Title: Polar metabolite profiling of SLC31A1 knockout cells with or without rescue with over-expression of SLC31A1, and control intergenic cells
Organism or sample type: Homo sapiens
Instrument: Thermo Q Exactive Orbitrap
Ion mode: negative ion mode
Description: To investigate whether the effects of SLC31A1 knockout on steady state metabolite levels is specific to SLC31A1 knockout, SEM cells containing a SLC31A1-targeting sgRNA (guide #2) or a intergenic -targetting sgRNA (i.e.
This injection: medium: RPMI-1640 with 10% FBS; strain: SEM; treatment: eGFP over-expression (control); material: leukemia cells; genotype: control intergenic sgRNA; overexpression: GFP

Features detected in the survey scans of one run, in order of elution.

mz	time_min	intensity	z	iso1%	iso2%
363.996	7.84	4.5e5	-	-	-
343.967	7.84	4.3e5	-	-	-
277.995	7.84	4.1e5	-	-	-
179.056	7.84	4.0e5	-	-	-
394.754	7.84	3.8e5	-	-	-
303.974	7.84	3.6e5	-	-	-
209.002	7.84	3.6e5	-	-	-
508.978	7.84	3.5e5	1	26	-
309.985	7.84	3.3e5	-	-	-
269.039	7.84	3.3e5	-	-	-
228.012	7.84	2.9e5	-	-	-
301.011	7.84	2.9e5	-	-	-
417.950	7.84	2.7e5	-	-	-
276.025	7.84	2.7e5	-	-	-
231.982	7.84	2.7e5	-	-	-
76.970	7.86	3.0e6	-	-	-
286.970	7.86	1.9e6	-	-	-
96.977	7.86	1.3e6	-	-	-
306.064	7.86	6.4e5	-	-	-
233.030	7.86	5.3e5	-	-	-
251.041	7.86	4.8e5	-	-	-
304.048	7.89	1.2e6	-	-	-
105.023	7.89	7.9e5	-	-	-
139.023	7.89	2.7e5	-	-	-
106.996	7.92	3.2e6	-	-	-
275.022	7.92	2.6e6	1	10	3
160.025	7.92	2.4e6	-	-	-
395.000	7.92	7.1e5	-	-	-
274.026	7.92	7.0e5	-	-	-
331.011	7.92	6.8e5	-	-	-
365.994	7.92	6.0e5	-	-	-
154.947	7.92	5.2e5	-	-	-
398.956	7.92	4.9e5	-	-	-
153.994	7.92	3.6e5	-	-	-
276.017	7.92	3.5e5	-	-	-
394.750	7.92	3.4e5	-	-	-
191.039	7.92	2.7e5	-	-	-
151.981	7.92	2.7e5	-	-	-
426.955	7.94	8.1e5	1	17	-
555.998	7.94	4.4e5	1	22	-
